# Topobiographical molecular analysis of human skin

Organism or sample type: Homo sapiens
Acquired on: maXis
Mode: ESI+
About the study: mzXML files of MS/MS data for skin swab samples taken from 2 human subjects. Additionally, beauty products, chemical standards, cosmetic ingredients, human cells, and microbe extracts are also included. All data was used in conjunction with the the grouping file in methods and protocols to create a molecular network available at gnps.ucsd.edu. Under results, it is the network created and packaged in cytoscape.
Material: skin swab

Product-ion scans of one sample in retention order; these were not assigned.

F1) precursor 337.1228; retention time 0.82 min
(206.1135, 1000)
(237.1029, 920)
(192.1000, 880)
(292.0193, 880)
(232.9274, 800)
(267.9852, 800)
(248.8883, 760)
(259.0904, 760)
(288.0375, 760)
(298.0157, 760)

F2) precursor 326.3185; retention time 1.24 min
(285.2797, 1000)
(267.2683, 201)
(303.2896, 173)
(95.0840, 151)
(277.9869, 101)
(150.0894, 94)
(249.2572, 94)
(268.0760, 94)
(143.1090, 90)
(151.1484, 83)

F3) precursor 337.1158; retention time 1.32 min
(207.0965, 1000)
(181.0832, 954)
(215.0626, 954)
(275.0084, 954)
(236.9314, 909)
(324.9180, 909)
(303.0199, 863)
(335.1811, 682)

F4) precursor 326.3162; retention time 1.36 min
(285.2780, 1000)
(286.2816, 315)
(267.2682, 213)
(303.2920, 127)
(127.1462, 107)
(268.2738, 104)
(109.1023, 82)
(104.0851, 65)
(266.2546, 65)
(287.2872, 65)

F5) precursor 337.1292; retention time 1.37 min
(258.0991, 1000)
(125.0365, 885)
(335.1736, 885)
(195.1207, 846)
(317.0638, 808)
(246.9222, 731)
(293.9213, 731)
(335.1175, 731)
(302.8899, 577)

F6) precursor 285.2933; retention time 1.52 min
(149.1349, 1000)
(181.1573, 918)
(101.0587, 836)
(115.0746, 816)
(104.0771, 775)
(201.1837, 612)
(195.1717, 592)
(109.1028, 571)
(187.1692, 551)
(224.1037, 531)

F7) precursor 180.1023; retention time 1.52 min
(143.1051, 1000)
(159.9635, 949)
(125.0944, 641)
(118.9413, 615)
(161.0080, 615)
(139.1155, 590)
(137.0526, 564)
(113.9640, 539)
(144.1098, 539)
(147.0458, 539)

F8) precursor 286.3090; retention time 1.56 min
(245.0618, 1000)
(201.1839, 788)
(229.2249, 758)
(101.0568, 636)
(184.1068, 636)
(160.1412, 606)
(230.0987, 606)
(267.9263, 606)
(113.0595, 576)
(167.0346, 576)

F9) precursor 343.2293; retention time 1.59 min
(183.0990, 1000)
(163.0754, 276)
(105.0336, 104)
(184.0990, 78)
(341.2631, 53)

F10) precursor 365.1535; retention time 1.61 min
(243.1007, 1000)
(347.1278, 781)
(179.0635, 750)
(208.0980, 750)
(217.0732, 719)
(183.0987, 657)
(124.9698, 625)
(245.0668, 625)
(105.0334, 594)
(267.2608, 500)

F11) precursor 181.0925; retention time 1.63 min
(97.9677, 1000)
(171.0862, 860)
(165.0899, 684)
(133.0326, 649)
(141.9566, 596)
(140.0786, 456)
(109.1077, 439)
(98.9732, 421)
(123.0418, 403)
(144.1121, 403)

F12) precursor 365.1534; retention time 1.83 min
(236.0815, 1000)
(232.0755, 815)
(244.0970, 815)
(206.0936, 778)
(177.0554, 741)
(209.0812, 741)
(323.0430, 704)

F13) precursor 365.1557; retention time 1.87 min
(243.0957, 1000)
(261.0845, 730)
(223.0513, 676)
(221.0545, 595)
(359.2407, 595)
(175.1319, 568)
(245.0544, 568)
(307.0930, 568)
(166.9987, 540)
(211.0896, 514)

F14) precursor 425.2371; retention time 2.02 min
(291.0851, 1000)
(139.0383, 346)
(225.1096, 341)
(223.0927, 337)
(123.0441, 306)
(292.0919, 251)
(147.0434, 130)
(226.1219, 119)
(224.0948, 84)
(165.0590, 77)

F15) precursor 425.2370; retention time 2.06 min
(291.0858, 1000)
(139.0383, 644)
(223.0939, 566)
(225.1078, 398)
(292.0858, 254)
(123.0440, 182)
(226.1131, 160)
(161.0589, 146)
(147.0437, 124)
(165.0590, 110)

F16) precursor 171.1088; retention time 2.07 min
(141.0546, 1000)
(169.0501, 883)
(109.0288, 337)
(111.0074, 331)
(126.0271, 233)
(142.0569, 196)
(130.0091, 184)
(140.9858, 178)
(111.0244, 153)
(112.0449, 153)

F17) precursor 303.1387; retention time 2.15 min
(137.0587, 1000)
(122.0363, 148)
(94.0423, 118)
(271.0986, 77)
(123.0426, 72)
(138.0623, 64)
(169.0654, 64)
(273.1115, 64)
(179.0697, 57)
(169.1300, 47)

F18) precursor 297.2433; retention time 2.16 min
(149.1167, 1000)
(257.2464, 439)
(117.0907, 429)
(131.1048, 325)
(275.2599, 170)
(258.2523, 153)
(150.1200, 139)
(283.1723, 83)
(171.1165, 66)
(104.0770, 64)

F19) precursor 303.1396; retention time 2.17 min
(137.0596, 1000)
(122.0363, 242)
(138.0617, 151)
(153.0698, 89)
(273.1084, 76)
(141.0698, 70)
(167.0696, 70)
(149.0609, 69)
(152.0632, 64)
(123.0387, 62)

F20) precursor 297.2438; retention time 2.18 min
(149.1178, 1000)
(257.2476, 272)
(131.1074, 211)
(117.0909, 187)
(275.2548, 136)
(258.2529, 73)
(239.2366, 71)
(150.1202, 63)
(192.1082, 56)
(119.0953, 48)

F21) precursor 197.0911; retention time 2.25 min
(151.0393, 1000)
(179.0709, 441)
(125.0589, 287)
(181.0866, 260)
(152.0415, 189)
(105.0326, 122)
(151.0732, 122)
(95.0491, 116)
(108.0194, 89)
(180.0734, 71)

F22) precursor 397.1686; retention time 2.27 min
(209.0746, 1000)
(345.1329, 654)
(210.0818, 636)
(251.1159, 473)
(123.0820, 454)
(198.0674, 454)
(284.0931, 418)
(374.0260, 418)
(205.0815, 382)
(335.1210, 382)

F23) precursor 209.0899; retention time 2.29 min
(194.0561, 1000)
(149.0593, 603)
(195.0607, 587)
(166.0630, 555)
(129.0793, 429)
(99.0484, 397)
(135.0421, 397)
(199.0619, 397)
(149.0925, 365)
(133.0602, 349)

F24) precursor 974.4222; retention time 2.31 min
(501.1570, 1000)
(185.0817, 442)
(496.2020, 427)
(209.0797, 202)
(317.1197, 193)
(347.1319, 147)
(502.1670, 147)
(227.0905, 102)
(318.1219, 98)
(479.1800, 96)

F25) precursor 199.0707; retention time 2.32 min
(140.0466, 1000)
(155.0708, 366)
(123.0427, 324)
(181.0489, 299)
(181.0873, 156)
(141.0490, 131)
(125.0233, 120)
(163.0771, 115)
(158.9618, 101)
(167.0338, 101)

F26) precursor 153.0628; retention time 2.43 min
(125.0594, 1000)
(93.0327, 223)
(110.0348, 181)
(140.0395, 170)
(149.0439, 140)
(124.9965, 128)
(126.0669, 106)
(122.0335, 94)
(125.0988, 94)
(131.0359, 94)

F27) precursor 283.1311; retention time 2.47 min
(281.1359, 1000)
(211.0948, 530)
(265.1411, 444)
(191.1120, 356)
(209.1174, 348)
(267.1558, 270)
(139.1483, 235)
(121.0276, 217)
(164.0394, 217)
(167.1023, 217)

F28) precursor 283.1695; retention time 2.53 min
(281.1356, 1000)
(251.0882, 262)
(265.1393, 187)
(236.0799, 161)
(247.1270, 150)
(251.1216, 120)
(212.0787, 105)
(117.0924, 101)
(219.1431, 101)
(230.2255, 101)

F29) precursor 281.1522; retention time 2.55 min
(279.1152, 1000)
(250.0722, 718)
(121.0714, 692)
(143.0891, 641)
(185.0970, 641)
(137.0387, 616)
(263.1609, 616)
(132.0850, 564)
(143.9834, 564)
(107.0821, 539)

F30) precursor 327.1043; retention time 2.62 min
(285.2801, 1000)
(325.1618, 390)
(303.2853, 349)
(177.0550, 331)
(123.0429, 326)
(175.0389, 302)
(267.2666, 302)
(147.0450, 256)
(189.0522, 157)
(137.0573, 140)

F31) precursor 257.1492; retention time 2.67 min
(181.1233, 1000)
(181.0966, 743)
(193.0904, 743)
(195.1025, 717)
(199.0934, 667)
(111.0808, 641)
(141.0860, 641)
(203.0649, 641)
(131.0838, 615)
(154.9831, 615)

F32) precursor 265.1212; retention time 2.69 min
(249.1118, 1000)
(249.1449, 245)
(207.0970, 230)
(205.0879, 195)
(115.0555, 182)
(173.0583, 151)
(190.0617, 145)
(217.0885, 145)
(147.0442, 116)
(187.0751, 94)

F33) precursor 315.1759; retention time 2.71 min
(279.1375, 1000)
(211.0748, 342)
(149.0600, 248)
(280.1405, 240)
(225.0920, 200)
(107.0494, 168)
(237.0908, 114)
(105.0320, 100)
(117.0703, 72)
(241.0847, 72)

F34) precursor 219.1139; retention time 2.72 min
(189.0916, 1000)
(201.0894, 637)
(159.0790, 621)
(174.0677, 597)
(129.0701, 589)
(128.0602, 581)
(157.0623, 581)
(115.0540, 516)
(131.0484, 403)
(175.0707, 395)

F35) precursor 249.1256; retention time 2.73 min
(115.0552, 1000)
(159.0802, 960)
(233.1191, 780)
(189.0904, 720)
(145.0636, 530)
(204.0779, 510)
(187.0760, 500)
(128.0639, 450)
(171.0430, 440)
(215.1260, 440)

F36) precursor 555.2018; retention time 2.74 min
(181.0484, 1000)
(343.1005, 238)
(199.0587, 220)
(153.0539, 143)
(295.1555, 140)
(553.3197, 115)
(171.0620, 112)
(182.0513, 105)
(352.1391, 98)
(552.3099, 84)

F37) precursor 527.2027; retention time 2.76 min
(181.0490, 1000)
(343.1039, 325)
(185.0814, 265)
(151.0393, 175)
(325.0889, 157)
(281.1373, 149)
(283.1458, 149)
(153.0561, 146)
(182.0542, 146)
(199.0596, 142)

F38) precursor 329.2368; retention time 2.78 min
(149.0590, 1000)
(294.1805, 444)
(327.2145, 291)
(311.2073, 282)
(277.1281, 265)
(320.1122, 265)
(175.1282, 239)
(215.0510, 231)
(205.0663, 222)
(195.0636, 205)

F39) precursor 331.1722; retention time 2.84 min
(151.0752, 1000)
(287.1265, 972)
(313.1429, 569)
(285.1125, 466)
(149.0596, 372)
(288.1332, 277)
(253.0781, 253)
(137.0608, 241)
(255.1004, 241)
(189.0907, 221)

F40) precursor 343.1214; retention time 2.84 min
(181.0493, 1000)
(163.0743, 107)
(325.0883, 104)
(182.0529, 95)
(105.0322, 83)
(199.0591, 79)
(341.1949, 45)
(171.0621, 43)

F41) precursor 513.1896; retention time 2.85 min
(181.0505, 1000)
(343.1006, 291)
(283.1518, 249)
(182.0519, 246)
(325.0958, 218)
(344.1053, 201)
(137.0601, 190)
(199.0613, 121)
(140.0433, 107)
(215.1385, 100)

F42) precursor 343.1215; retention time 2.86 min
(181.0499, 1000)
(325.0914, 149)
(182.0524, 135)
(199.0602, 122)
(163.0755, 71)
(155.0705, 57)
(127.0395, 47)
(140.0463, 41)

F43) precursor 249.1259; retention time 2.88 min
(187.0746, 1000)
(115.0547, 783)
(189.0891, 557)
(128.0625, 474)
(141.0705, 423)
(157.0629, 402)
(203.0695, 402)
(159.0814, 371)
(221.0782, 340)
(116.0608, 330)

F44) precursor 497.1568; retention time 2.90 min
(181.0491, 1000)
(343.1010, 177)
(199.0604, 152)
(325.0905, 146)
(182.0523, 128)
(153.0553, 97)
(344.1050, 86)
(110.0347, 61)
(140.0457, 53)
(138.0328, 43)

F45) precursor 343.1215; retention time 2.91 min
(181.0485, 1000)
(163.0748, 721)
(325.0908, 348)
(341.1937, 255)
(105.0341, 179)
(199.0582, 142)
(293.2094, 136)
(182.0535, 133)
(138.0342, 127)
(177.0870, 127)

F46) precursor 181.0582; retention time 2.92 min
(163.1318, 1000)
(107.0696, 602)
(101.0964, 207)
(151.0691, 167)
(165.0927, 104)
(142.0634, 97)
(164.1357, 97)
(149.1047, 87)
(108.0181, 84)
(153.0588, 74)

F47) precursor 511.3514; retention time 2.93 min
(267.1562, 1000)
(151.0384, 194)
(167.0708, 165)
(249.1435, 143)
(137.0592, 139)
(329.6624, 114)
(153.0538, 105)
(129.0545, 101)
(152.0409, 101)
(172.0934, 101)

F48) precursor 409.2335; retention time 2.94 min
(247.0859, 1000)
(265.0961, 347)
(248.0936, 168)
(249.0829, 146)
(219.0920, 135)
(363.2071, 135)
(131.0384, 116)
(193.0770, 116)
(113.0271, 99)
(407.2015, 91)

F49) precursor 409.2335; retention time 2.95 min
(247.0850, 1000)
(265.0954, 387)
(129.0247, 241)
(363.2077, 193)
(248.0905, 164)
(111.0099, 150)
(193.0732, 150)
(407.2049, 146)
(143.0615, 109)
(327.0791, 102)

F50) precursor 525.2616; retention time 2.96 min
(137.0591, 1000)
(327.1583, 966)
(181.0493, 443)
(295.1303, 358)
(328.1618, 291)
(365.1319, 275)
(163.0764, 180)
(345.1674, 177)
(343.1065, 150)
(296.1353, 141)

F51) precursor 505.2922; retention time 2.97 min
(211.1694, 1000)
(212.1744, 271)
(267.1581, 192)
(109.1004, 182)
(193.1601, 175)
(373.2233, 175)
(123.1209, 114)
(135.1169, 109)
(137.0967, 96)
(95.0856, 89)

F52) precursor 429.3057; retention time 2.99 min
(267.1570, 1000)
(268.1578, 155)
(311.1198, 129)
(427.2646, 103)
(267.0778, 94)
(199.0366, 87)
(185.1170, 84)
(266.1454, 84)
(264.1519, 81)
(209.1214, 77)

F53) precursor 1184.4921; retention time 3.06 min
(603.2055, 1000)
(604.2076, 329)
(441.1544, 111)
(605.2131, 109)

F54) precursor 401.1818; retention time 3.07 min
(211.0935, 1000)
(272.1517, 378)
(383.1498, 278)
(167.0713, 270)
(217.0864, 233)
(339.1150, 196)
(399.1922, 196)
(205.0865, 144)
(291.1013, 141)
(331.1157, 137)

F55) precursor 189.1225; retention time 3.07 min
(125.0963, 1000)
(171.1010, 467)
(97.1011, 197)
(135.0792, 187)
(172.1049, 157)
(126.0993, 143)
(153.0916, 121)
(107.0858, 113)
(98.1061, 107)
(136.0814, 72)

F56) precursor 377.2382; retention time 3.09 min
(171.1016, 1000)
(189.1125, 661)
(248.1395, 130)
(172.1049, 103)
(125.0949, 63)
(190.1167, 52)
(143.1061, 47)

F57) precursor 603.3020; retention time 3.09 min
(415.1640, 1000)
(227.0591, 390)
(245.0693, 384)
(263.0793, 295)
(416.1661, 271)
(209.0483, 240)
(433.1761, 155)
(210.0538, 78)
(228.0646, 78)
(246.0704, 60)

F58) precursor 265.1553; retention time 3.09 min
(209.1147, 1000)
(263.1211, 635)
(249.1103, 435)
(145.0669, 341)
(231.1370, 341)
(172.9969, 306)
(191.1030, 306)
(248.1704, 282)
(115.0555, 271)
(155.1118, 259)

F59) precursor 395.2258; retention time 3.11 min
(393.1861, 1000)
(393.2301, 446)
(315.2081, 392)
(191.0020, 338)
(343.1095, 311)
(181.0912, 297)
(340.9365, 297)
(122.0358, 284)
(179.1088, 284)
(207.1680, 284)

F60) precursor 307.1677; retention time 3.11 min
(305.1338, 1000)
(215.0984, 769)
(109.0994, 692)
(207.0188, 615)
(274.0932, 615)
(290.0485, 615)
(101.0269, 590)
(211.1272, 590)
(119.0866, 564)
(284.8475, 564)

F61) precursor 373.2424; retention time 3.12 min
(211.1684, 1000)
(193.1587, 283)
(135.1150, 233)
(175.1486, 203)
(212.1699, 186)
(119.0872, 138)
(109.1006, 125)
(194.1615, 103)
(209.1538, 65)
(151.1473, 59)

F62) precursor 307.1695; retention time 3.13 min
(305.1382, 1000)
(109.0683, 600)
(99.0800, 540)
(149.0075, 500)
(91.0545, 480)
(248.0670, 480)
(273.0764, 480)
(230.1500, 460)
(195.0458, 440)
(202.0293, 440)

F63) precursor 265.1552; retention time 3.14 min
(263.1252, 1000)
(249.1501, 846)
(221.1461, 692)
(209.1137, 673)
(231.1401, 596)
(193.0793, 519)
(130.0365, 500)
(131.0837, 481)
(217.0849, 481)
(109.0973, 461)

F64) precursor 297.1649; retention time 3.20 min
(133.0656, 1000)
(107.0496, 382)
(257.2476, 291)
(191.1058, 169)
(105.0698, 166)
(239.2379, 136)
(275.2579, 133)
(134.0674, 127)
(267.0872, 108)
(282.1701, 105)

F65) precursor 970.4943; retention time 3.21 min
(499.1917, 1000)
(494.2411, 566)
(315.1577, 494)
(107.0489, 348)
(316.1646, 313)
(133.0645, 218)
(495.2364, 190)
(289.0807, 130)
(297.1450, 130)
(177.0882, 98)

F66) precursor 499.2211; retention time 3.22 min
(337.1031, 1000)
(169.0578, 887)
(229.0534, 887)
(497.1814, 887)
(181.0547, 750)
(497.2751, 705)
(415.6703, 591)
(163.0400, 568)
(199.0694, 568)
(449.1515, 568)

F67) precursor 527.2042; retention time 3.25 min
(181.0499, 1000)
(185.0802, 185)
(343.1023, 136)
(153.0546, 127)
(182.0521, 89)
(199.0596, 79)
(154.0609, 68)
(325.0930, 57)
(125.0608, 51)
(140.0469, 49)

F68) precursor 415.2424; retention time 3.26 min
(233.0784, 1000)
(234.0819, 206)
(205.1305, 101)
(181.0518, 48)
(235.0900, 47)
(155.0572, 44)
(167.0661, 41)
(295.1529, 41)
(387.1422, 41)

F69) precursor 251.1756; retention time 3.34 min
(249.1457, 1000)
(165.0772, 936)
(107.0861, 839)
(171.1060, 839)
(137.1293, 774)
(145.0994, 774)
(205.0499, 774)
(175.1187, 742)
(217.0964, 710)
(161.1289, 677)

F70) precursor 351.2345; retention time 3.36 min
(349.1635, 1000)
(349.2009, 784)
(219.0929, 365)
(147.0890, 351)
(233.1455, 338)
(234.0266, 325)
(114.1049, 311)
(314.1989, 311)
(331.0638, 311)
(276.0773, 297)

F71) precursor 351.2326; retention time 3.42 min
(235.0923, 1000)
(307.1440, 463)
(236.0934, 322)
(289.1325, 298)
(294.1396, 232)
(249.1171, 223)
(284.1163, 223)
(349.1586, 215)
(207.1135, 198)
(163.1137, 182)

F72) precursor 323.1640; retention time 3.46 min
(303.0765, 1000)
(285.2795, 721)
(307.1869, 471)
(229.0594, 397)
(178.0619, 382)
(149.0973, 368)
(163.1340, 368)
(302.0929, 368)
(136.0883, 353)
(210.0394, 353)

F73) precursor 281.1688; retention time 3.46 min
(223.0937, 1000)
(107.0479, 276)
(224.0997, 128)
(147.0794, 102)
(279.1161, 99)
(155.1093, 73)
(105.0325, 70)
(187.0576, 67)
(245.1135, 67)
(151.1093, 61)

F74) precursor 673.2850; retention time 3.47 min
(181.0499, 1000)
(343.1020, 385)
(182.0527, 225)
(313.0966, 132)
(153.0541, 119)
(331.1521, 117)
(199.0600, 109)
(155.0668, 101)
(344.1067, 88)
(332.1622, 86)

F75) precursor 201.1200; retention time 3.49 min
(111.0441, 1000)
(129.0554, 680)
(101.0597, 447)
(121.1005, 276)
(139.1116, 188)
(137.1000, 129)
(185.1152, 129)
(155.1079, 114)
(183.1002, 112)
(158.9592, 106)

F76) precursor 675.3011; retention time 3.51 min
(151.0393, 1000)
(313.0912, 906)
(327.1570, 318)
(314.0983, 270)
(152.0429, 210)
(415.2434, 206)
(295.0883, 195)
(277.0781, 176)
(137.0590, 172)
(351.2140, 157)

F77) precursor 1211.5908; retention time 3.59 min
(617.2562, 1000)
(618.2632, 411)
(619.2584, 205)
(613.3098, 137)
(213.1308, 77)
(427.2493, 77)
(174.0364, 74)
(612.3073, 74)
(106.9051, 71)
(129.1018, 68)

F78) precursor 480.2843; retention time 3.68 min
(283.1684, 1000)
(107.0491, 365)
(284.1720, 259)
(189.1264, 195)
(409.2045, 158)
(133.0622, 135)
(137.0572, 117)
(337.1074, 105)
(307.1680, 102)
(123.0812, 90)

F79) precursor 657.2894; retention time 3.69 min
(181.0498, 1000)
(343.1007, 391)
(182.0527, 150)
(235.0952, 139)
(133.0631, 103)
(315.1611, 74)
(297.1496, 70)
(404.2742, 70)
(157.0636, 68)
(339.1538, 68)

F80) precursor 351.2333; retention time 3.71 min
(349.1960, 1000)
(317.2134, 389)
(209.1614, 213)
(299.2005, 213)
(328.1258, 213)
(333.2062, 213)
(282.0756, 204)
(344.6982, 204)
(181.0830, 194)
(201.0920, 194)

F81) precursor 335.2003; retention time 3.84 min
(151.0849, 1000)
(149.0574, 950)
(289.0945, 675)
(333.1677, 625)
(121.0604, 600)
(150.0651, 600)
(213.1658, 575)
(247.0817, 575)
(319.1560, 575)
(168.0718, 550)

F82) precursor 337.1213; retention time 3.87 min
(335.1816, 1000)
(155.1093, 523)
(257.9796, 454)
(335.2184, 443)
(267.0370, 409)
(297.0628, 409)
(141.0213, 318)
(160.9903, 296)
(167.0712, 273)
(258.1310, 273)

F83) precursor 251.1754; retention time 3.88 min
(111.0811, 1000)
(249.1140, 926)
(124.9943, 889)
(189.1299, 852)
(205.0814, 852)
(105.0333, 815)
(226.0843, 778)
(202.0350, 741)
(249.1418, 741)
(123.0415, 704)

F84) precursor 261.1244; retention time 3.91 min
(237.0874, 1000)
(172.9915, 889)
(241.2412, 815)
(101.0588, 778)
(190.1045, 778)
(203.2576, 778)
(125.0965, 741)
(226.1530, 741)
(231.1162, 741)
(237.9361, 741)

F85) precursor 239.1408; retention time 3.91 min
(163.0748, 1000)
(105.0328, 799)
(164.0791, 198)
(106.0370, 178)
(181.0858, 138)
(218.0995, 111)
(163.0400, 91)
(124.1200, 81)
(236.1027, 81)
(179.0635, 74)

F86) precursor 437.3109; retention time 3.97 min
(435.2704, 1000)
(435.2292, 760)
(227.1237, 600)
(343.1501, 560)
(195.0736, 500)
(278.1562, 500)
(418.1754, 480)
(161.1266, 460)
(277.1808, 460)
(219.0638, 440)

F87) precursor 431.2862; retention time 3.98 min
(227.1266, 1000)
(228.1314, 185)
(259.1544, 116)
(257.1930, 98)
(240.0787, 91)
(91.0527, 83)
(165.0902, 83)
(159.0776, 80)
(213.0963, 80)
(377.2397, 80)

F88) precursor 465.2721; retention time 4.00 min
(227.1260, 1000)
(261.1101, 708)
(262.1113, 151)
(162.0642, 100)
(228.1283, 100)
(463.2700, 85)
(197.0148, 81)
(368.1126, 81)
(169.0811, 78)
(177.0579, 75)

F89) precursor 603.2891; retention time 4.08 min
(365.1348, 1000)
(261.1109, 463)
(366.1371, 307)
(363.1473, 128)
(363.1800, 128)
(417.6585, 109)
(273.8224, 105)
(109.0702, 101)
(433.1624, 97)
(182.0474, 93)

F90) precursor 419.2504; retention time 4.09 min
(401.2180, 1000)
(213.1119, 553)
(227.1277, 442)
(245.1382, 370)
(231.1244, 278)
(383.2038, 212)
(402.2222, 170)
(228.1289, 131)
(157.0848, 109)
(261.1083, 92)

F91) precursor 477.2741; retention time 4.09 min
(163.0749, 1000)
(239.1269, 766)
(105.0322, 437)
(164.0775, 243)
(117.0903, 188)
(445.2428, 124)
(261.1082, 101)
(443.2594, 95)
(145.0731, 81)
(475.2526, 81)

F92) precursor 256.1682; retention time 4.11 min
(163.0755, 1000)
(105.0334, 127)
(164.0788, 121)
(117.0903, 94)
(239.1255, 43)

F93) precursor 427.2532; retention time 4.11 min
(183.1060, 1000)
(413.2176, 943)
(289.1856, 771)
(279.1816, 743)
(121.0669, 686)
(279.1251, 686)
(153.0929, 657)
(227.1286, 657)
(329.0883, 657)
(171.1191, 629)

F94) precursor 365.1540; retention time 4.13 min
(167.0735, 1000)
(241.1610, 686)
(309.1660, 686)
(229.1979, 629)
(231.1767, 629)
(277.1755, 629)
(285.2838, 629)
(215.0742, 600)
(238.1080, 600)
(181.0885, 571)

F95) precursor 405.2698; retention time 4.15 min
(387.2371, 1000)
(369.2295, 393)
(245.1379, 268)
(227.1262, 260)
(388.2398, 204)
(217.1427, 176)
(370.2334, 117)
(171.1000, 112)
(189.1101, 72)
(218.1492, 58)

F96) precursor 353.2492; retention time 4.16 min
(351.2150, 1000)
(99.0463, 216)
(142.0833, 190)
(210.1228, 190)
(335.1687, 190)
(133.1036, 181)
(163.0755, 181)
(219.0783, 181)
(269.1446, 181)
(141.0448, 172)

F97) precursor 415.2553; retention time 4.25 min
(227.1265, 1000)
(189.1129, 606)
(171.1036, 566)
(397.2242, 364)
(125.0955, 343)
(306.1878, 333)
(107.0876, 313)
(137.0954, 283)
(161.0988, 273)
(219.0873, 263)

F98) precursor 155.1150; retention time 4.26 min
(109.1010, 1000)
(137.0958, 251)
(110.1071, 118)
(138.1001, 81)
(107.0861, 65)
(95.0501, 62)
(115.0106, 62)
(119.0844, 62)
(109.0635, 56)

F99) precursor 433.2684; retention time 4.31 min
(415.2332, 1000)
(227.1274, 854)
(245.1377, 581)
(397.2206, 324)
(416.2350, 178)
(228.1306, 100)
(398.2245, 85)
(189.1107, 78)
(171.1008, 73)
(125.0956, 67)

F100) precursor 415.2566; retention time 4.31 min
(227.1266, 1000)
(397.2180, 579)
(171.1013, 544)
(189.1151, 363)
(109.0641, 222)
(235.1340, 211)
(209.1193, 176)
(395.2429, 176)
(327.1183, 170)
(261.1141, 158)
